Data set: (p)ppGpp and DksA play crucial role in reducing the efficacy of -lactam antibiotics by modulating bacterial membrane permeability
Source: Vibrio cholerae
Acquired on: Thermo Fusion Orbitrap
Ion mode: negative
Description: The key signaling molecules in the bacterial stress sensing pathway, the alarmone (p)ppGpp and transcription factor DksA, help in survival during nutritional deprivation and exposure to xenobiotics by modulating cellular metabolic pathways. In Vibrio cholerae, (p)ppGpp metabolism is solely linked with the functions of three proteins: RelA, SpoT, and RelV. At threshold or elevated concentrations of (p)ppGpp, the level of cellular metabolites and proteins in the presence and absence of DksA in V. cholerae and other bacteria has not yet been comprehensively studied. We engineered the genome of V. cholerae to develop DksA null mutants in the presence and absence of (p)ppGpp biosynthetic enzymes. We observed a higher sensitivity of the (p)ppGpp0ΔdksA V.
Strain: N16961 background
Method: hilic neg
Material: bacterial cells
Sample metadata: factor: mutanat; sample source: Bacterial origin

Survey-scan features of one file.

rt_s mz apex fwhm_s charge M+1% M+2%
124 976.686 8.8e3 18 - - -
125 409.986 6.0e4 21 - - -
125 694.668 6.0e4 23 1 18 66
125 330.481 5.0e4 20 - - -
125 498.325 4.6e4 23 - - -
125 499.657 4.2e4 23 - - -
125 500.322 3.5e4 21 - - -
125 515.993 3.2e4 23 1 38 95
125 480.657 3.0e4 21 - - -
125 784.337 3.0e4 21 - - -
125 978.683 2.8e4 21 - - -
125 481.989 2.7e4 18 - - -
125 411.983 2.7e4 21 - - -
125 481.323 2.7e4 20 - - -
125 659.998 2.6e4 25 - - -
125 766.004 2.6e4 21 - - -
125 678.331 2.5e4 18 - - -
125 250.977 2.4e4 21 - - -
125 872.676 2.3e4 20 - - -
125 382.486 2.3e4 20 - - -
125 641.664 2.2e4 18 - - -
125 801.340 2.1e4 20 - - -
125 730.003 2.0e4 20 1 65 -
125 838.340 1.9e4 18 - - -
125 482.654 1.7e4 16 - - -
125 802.005 1.6e4 21 - - -
125 871.345 1.6e4 21 - - -
125 877.759 1.5e4 14 - - -
125 220.938 1.5e4 21 - - -
125 928.342 1.4e4 21 - - -
125 479.326 1.3e4 20 - - -
125 927.678 1.3e4 20 - - -
125 679.662 1.3e4 23 - - -
125 821.005 1.2e4 23 - - -
125 769.333 1.2e4 14 - - -
125 818.342 1.1e4 20 - - -
125 929.265 1.0e4 16 - - -
125 656.670 9.9e3 25 - - -
125 519.987 9.9e3 25 - - -
125 764.007 9.8e3 18 - - -
125 950.743 9.2e3 30 - - -
125 598.493 9.1e3 11 - - -
125 747.006 8.8e3 11 - - -
125 568.996 8.2e3 18 - - -
125 543.493 8.1e3 16 - - -
125 799.342 8.1e3 9 - - -
125 252.974 7.9e3 16 - - -
127 329.483 5.8e4 20 - - -
127 127.943 4.8e4 21 - - -
127 303.980 4.6e4 21 - - -
127 979.349 4.5e4 20 1 23 77
127 839.505 4.2e4 14 - - -
127 497.659 3.7e4 21 - - -
127 945.511 3.4e4 21 2 171 -
127 659.332 3.3e4 20 - - -
127 840.669 2.9e4 21 - - -
127 551.994 2.8e4 20 - - -
127 658.666 2.8e4 23 - - -
127 873.342 2.7e4 21 - - -
127 355.985 2.7e4 21 - - -
127 943.514 2.6e4 21 2 170 -
127 327.486 2.6e4 21 - - -
127 553.325 2.5e4 18 - - -
127 834.678 2.5e4 23 3 130 -
127 496.994 2.4e4 21 - - -
127 678.997 2.4e4 16 - - -
127 676.334 2.4e4 20 - - -
127 408.988 2.3e4 16 - - -
127 199.970 2.3e4 21 - - -
127 978.018 2.3e4 20 - - -
127 834.013 2.3e4 16 - - -
127 218.941 2.2e4 25 - - -
127 410.985 2.2e4 20 - - -
127 435.489 2.1e4 20 - - -
127 91.967 2.1e4 21 - - -
127 466.984 2.1e4 18 - - -
127 661.329 2.0e4 18 - - -
127 276.480 1.9e4 21 - - -
127 875.339 1.8e4 23 - - -
127 731.334 1.8e4 18 - - -
127 358.980 1.8e4 21 - - -
127 428.320 1.8e4 12 - - -
127 768.001 1.8e4 16 - - -
127 729.337 1.8e4 23 - - -
127 606.329 1.7e4 14 - - -
127 488.493 1.7e4 21 - - -
127 426.988 1.7e4 23 - - -
127 110.917 1.7e4 21 - - -
127 305.977 1.7e4 20 - - -
127 553.991 1.6e4 14 - - -
127 587.995 1.5e4 12 - - -
127 275.481 1.5e4 20 - - -
127 427.654 1.5e4 23 - - -
127 146.967 1.5e4 23 - - -
127 501.654 1.5e4 21 - - -
127 983.343 1.4e4 23 - - -
127 587.329 1.4e4 20 - - -
127 787.000 1.3e4 23 - - -
127 820.339 1.3e4 18 - - -
127 803.337 1.3e4 27 - - -
127 889.512 1.3e4 16 - - -
127 446.653 1.3e4 21 - - -
127 461.658 1.3e4 14 - - -
127 464.321 1.3e4 20 - - -
127 623.996 1.3e4 12 - - -
127 639.667 1.2e4 25 - - -
127 800.009 1.2e4 25 - - -
127 304.978 1.2e4 16 - - -
127 588.661 1.2e4 20 - - -
127 781.009 1.1e4 21 - - -
127 428.985 1.1e4 14 - - -
127 850.258 1.0e4 12 2 80 -
127 876.005 9.7e3 23 - - -
127 680.328 9.6e3 12 - - -
127 291.210 8.7e3 9 - - -
127 589.992 8.0e3 12 - - -
129 74.940 5.6e4 23 - - -
129 328.484 5.3e4 21 - - -
129 82.972 5.3e4 18 - - -
129 837.508 5.2e4 21 - - -
129 838.506 5.1e4 25 2 115 -
129 108.920 4.8e4 21 - - -
129 693.336 4.6e4 18 - - -
129 460.993 4.5e4 21 - - -
129 356.983 4.5e4 21 - - -
129 106.923 4.4e4 21 - - -
129 248.980 4.2e4 21 - - -
129 96.987 4.0e4 18 - - -
129 980.015 3.9e4 18 - - -
129 783.007 3.0e4 23 1 52 100
129 766.670 3.0e4 21 - - -
129 692.670 3.0e4 21 - - -
129 982.677 2.5e4 12 - - -
129 461.991 2.5e4 23 - - -
129 765.339 2.5e4 20 - - -
129 383.485 2.4e4 11 - - -
129 479.992 2.4e4 21 - - -
129 732.000 2.3e4 20 - - -
129 489.491 2.3e4 23 - - -
129 437.486 2.2e4 20 - - -
129 942.017 2.2e4 27 2 75 -
129 436.488 2.1e4 21 - - -
129 697.996 2.0e4 18 - - -
129 874.673 2.0e4 21 - - -
129 874.008 1.9e4 25 - - -
129 551.329 1.9e4 23 - - -
129 891.010 1.8e4 11 2 103 -
129 675.668 1.8e4 23 - - -
129 800.674 1.7e4 20 - - -
129 977.352 1.5e4 27 - - -
129 657.335 1.5e4 23 - - -
129 927.011 1.5e4 21 - - -
129 353.987 1.4e4 20 - - -
129 945.760 1.4e4 12 - - -
129 926.345 1.4e4 25 - - -
129 781.675 1.4e4 18 - - -
129 332.479 1.4e4 18 - - -
129 819.673 1.3e4 20 - - -
129 925.015 1.3e4 23 - - -
129 925.680 1.3e4 21 - - -
129 410.652 1.3e4 16 - - -
129 819.008 1.2e4 21 - - -
129 842.240 1.2e4 30 - - -
129 944.678 1.2e4 23 - - -
129 930.264 1.2e4 12 2 141 -
129 836.757 1.1e4 23 2 134 -
129 846.980 1.0e4 34 - - -
129 352.989 1.0e4 18 - - -
129 569.995 8.5e3 18 - - -
129 987.656 8.1e3 12 - - -
129 949.246 7.4e3 28 - - -
131 127.016 1.8e4 7 - - -
131 701.644 1.3e4 34 - - -
131 843.239 1.3e4 32 - - -
131 190.037 1.3e4 20 - - -
131 133.014 1.1e4 20 - - -
131 947.750 7.4e3 7 - - -
133 129.056 5.7e4 23 - - -
133 116.035 5.6e4 16 - - -
133 128.035 4.7e4 20 - - -
133 129.019 4.3e4 9 - - -
133 102.019 3.7e4 18 - - -
133 142.051 3.5e4 14 - - -
133 112.985 3.5e4 27 - - -
133 98.025 3.1e4 67 - - -
133 100.004 3.0e4 9 - - -
133 159.066 2.0e4 20 - - -
133 424.247 1.7e4 16 - - -
133 185.009 1.1e4 11 - - -
133 171.066 1.1e4 16 - - -
133 159.103 9.2e3 34 - - -
133 988.322 8.4e3 18 - - -
133 182.046 8.2e3 16 - - -
133 130.998 8.2e3 20 - - -
134 115.040 4.7e4 18 - - -
134 241.120 4.0e4 11 - - -
134 88.004 3.8e4 14 - - -
134 143.071 3.6e4 43 - - -
134 265.133 3.4e4 9 - - -
134 112.040 3.3e4 9 - - -
134 158.082 2.5e4 23 - - -
134 177.040 2.4e4 12 - - -
134 187.098 2.0e4 28 - - -
134 144.066 1.9e4 20 - - -
134 173.082 1.9e4 20 - - -
134 157.014 1.7e4 16 - - -
134 181.014 1.2e4 14 - - -
134 600.390 1.2e4 9 - - -
134 112.999 1.1e4 16 - - -
134 297.244 9.9e3 152 - - -
134 215.020 9.6e3 7 - - -
134 100.040 8.6e3 7 - - -
134 163.040 7.6e3 9 - - -
134 241.181 6.8e3 21 - - -
136 227.104 4.9e4 9 - - -
136 231.045 3.5e4 12 - - -
136 232.083 2.6e4 18 - - -
136 245.060 2.6e4 9 - - -
136 186.828 2.5e4 11 - - -
136 149.061 2.3e4 32 - - -
136 300.193 2.2e4 9 - - -
136 186.983 1.9e4 36 - - -
136 199.072 1.8e4 14 - - -
136 96.922 1.8e4 9 - - -
136 166.984 1.7e4 11 - - -
136 316.082 1.7e4 9 - - -
136 262.039 1.5e4 9 - - -
136 246.098 1.5e4 7 - - -
136 145.087 1.4e4 23 - - -
136 162.023 1.4e4 14 - - -
136 141.019 1.3e4 11 - - -
136 136.893 1.3e4 34 - - -
136 432.093 1.2e4 11 - - -
136 282.252 1.1e4 197 - - -
136 83.014 1.0e4 18 - - -
136 158.847 9.9e3 32 - - -
136 161.842 9.5e3 9 - - -
136 178.018 9.3e3 7 - - -
136 215.067 8.9e3 12 - - -
136 185.082 8.8e3 14 - - -
136 214.049 8.6e3 11 - - -
136 326.188 7.5e3 34 - - -
136 708.352 7.4e3 7 - - -
136 160.007 7.3e3 11 - - -
136 130.957 7.1e3 9 - - -
136 127.076 6.7e3 37 - - -
138 78.035 6.0e4 11 - - -
138 330.700 5.9e4 12 - - -
138 260.762 5.8e4 14 - - -
138 316.723 4.6e4 12 - - -
138 123.022 4.2e4 11 - - -
138 406.630 3.9e4 9 - - -
138 408.627 3.7e4 11 - - -
138 336.691 3.5e4 12 - - -
138 482.559 3.5e4 11 - - -
138 480.562 3.4e4 9 - - -
138 318.720 3.2e4 12 - - -
138 484.557 2.7e4 9 - - -
138 410.624 2.4e4 9 - - -
138 242.790 2.4e4 21 - - -
138 292.071 2.3e4 12 - - -
138 314.726 2.2e4 20 - - -
138 390.656 2.1e4 9 - - -
138 83.025 2.1e4 44 - - -
138 171.043 2.0e4 16 - - -
138 404.632 1.9e4 9 - - -
138 558.489 1.9e4 11 - - -
138 556.492 1.9e4 9 - - -
138 392.653 1.9e4 9 - - -
138 262.759 1.9e4 11 - - -
138 240.793 1.9e4 18 - - -
138 221.950 1.7e4 9 - - -
138 117.929 1.7e4 12 - - -
138 119.947 1.7e4 9 - - -
138 464.588 1.6e4 9 - - -
138 478.565 1.5e4 11 - - -
138 320.717 1.4e4 11 - - -
138 168.858 1.4e4 28 - - -
138 436.001 1.4e4 21 - - -
138 166.860 1.3e4 25 - - -
138 240.065 1.3e4 32 - - -
138 134.865 1.3e4 41 - - -
138 486.554 1.3e4 7 - - -
138 507.937 1.3e4 7 - - -
138 632.422 1.2e4 9 - - -
138 131.071 1.2e4 37 - - -
138 244.788 1.2e4 12 - - -
138 560.487 1.2e4 7 - - -
138 706.355 1.2e4 9 - - -
138 390.217 1.1e4 9 - - -
138 630.425 1.0e4 9 - - -
138 412.621 9.8e3 7 - - -
138 184.038 9.5e3 11 - - -
138 292.144 9.2e3 7 - - -
138 688.384 8.5e3 9 - - -
138 628.428 8.3e3 9 - - -
138 186.077 8.3e3 18 - - -
138 146.028 7.6e3 11 - - -
138 317.099 7.2e3 9 - - -
138 294.179 6.6e3 23 - - -
138 184.061 6.6e3 14 - - -
138 294.068 6.5e3 9 - - -
138 151.040 6.5e3 39 - - -
138 163.839 5.5e3 14 - - -
138 213.150 5.3e3 21 - - -
140 205.986 5.7e4 9 - - -
140 197.954 5.0e4 9 - - -
140 282.866 4.7e4 9 - - -
140 199.805 4.5e4 39 - - -
140 96.970 4.3e4 12 - - -
140 284.863 4.1e4 9 - - -
140 179.983 3.9e4 9 - - -
140 153.868 3.8e4 12 - - -
140 122.008 2.8e4 11 - - -
140 170.024 2.8e4 18 - - -
140 122.040 2.3e4 7 - - -
140 204.028 2.3e4 9 - - -
140 80.965 2.2e4 9 - - -
140 434.004 2.1e4 9 - - -
140 155.866 1.9e4 18 - - -
140 466.585 1.9e4 11 - - -
140 344.099 1.8e4 7 - - -
140 286.860 1.7e4 7 - - -
140 190.012 1.6e4 7 - - -
140 98.967 1.5e4 12 - - -
140 187.025 1.4e4 12 - - -
140 540.518 1.4e4 7 - - -
140 554.495 1.4e4 11 - - -
140 468.583 1.3e4 9 - - -
140 542.515 1.2e4 9 - - -
140 240.924 1.1e4 7 - - -
140 394.650 9.9e3 7 - - -
140 538.521 9.6e3 9 - - -
140 172.021 9.3e3 16 - - -
140 173.040 7.9e3 7 - - -
140 114.934 7.7e3 16 - - -
140 300.749 7.2e3 16 - - -
140 583.867 6.7e3 23 - - -
140 136.040 6.5e3 14 - - -
140 123.902 5.7e3 34 - - -
140 503.301 5.5e3 14 - - -
141 110.976 4.2e4 9 - - -
141 137.892 2.5e4 23 - - -
141 360.998 2.0e4 27 - - -
141 201.802 1.1e4 37 - - -
141 160.844 8.9e3 14 - - -
141 82.954 7.2e3 11 - - -
143 296.019 4.0e4 7 - - -
143 266.923 3.4e4 27 - - -
143 304.896 3.4e4 23 - - -
143 302.899 3.3e4 21 - - -
143 324.986 2.0e4 27 - - -
143 306.893 1.2e4 21 - - -
143 286.925 1.1e4 7 - - -
143 201.113 1.0e4 20 - - -
143 172.098 7.2e3 16 - - -
143 148.061 7.1e3 18 - - -
145 322.868 3.4e4 23 - - -
145 135.050 2.5e4 12 - - -
145 218.983 2.5e4 9 - - -
145 268.920 2.2e4 27 - - -
145 132.868 2.1e4 48 - - -
145 434.088 1.7e4 14 - - -
145 181.027 1.5e4 7 - - -
145 244.940 1.4e4 21 - - -
145 279.098 1.3e4 23 - - -
145 392.806 6.9e3 14 - - -
145 124.040 6.2e3 34 - - -
147 233.008 4.2e4 25 - - -
147 217.003 3.9e4 37 - - -
147 112.023 3.4e4 11 - - -
147 389.120 2.7e4 7 - - -
147 377.120 2.3e4 11 - - -
147 257.819 2.0e4 35 - - -
147 228.943 1.6e4 7 - - -
147 243.028 1.5e4 9 - - -
147 217.034 1.1e4 23 - - -
147 194.987 1.1e4 21 - - -
147 112.988 1.0e4 46 - - -
147 358.826 9.9e3 23 - - -
147 394.803 9.9e3 20 - - -
147 324.865 8.5e3 20 - - -
147 201.026 8.3e3 23 - - -
147 342.043 8.0e3 18 - - -
147 528.844 7.9e3 18 - - -
147 264.073 6.7e3 23 - - -
147 209.853 5.2e3 21 - - -
149 286.891 2.3e4 27 - - -
149 195.087 1.8e4 21 - - -
149 325.065 9.7e3 23 - - -
149 530.842 9.3e3 20 - - -
149 277.803 9.2e3 9 - - -
149 135.016 8.8e3 16 - - -
149 280.284 8.8e3 9 - - -
149 135.449 7.6e3 12 - - -
149 243.111 6.2e3 18 - - -
149 306.941 6.1e3 16 - - -
149 514.868 5.6e3 14 - - -
150 352.972 2.8e4 25 - - -
150 267.073 2.2e4 43 - - -
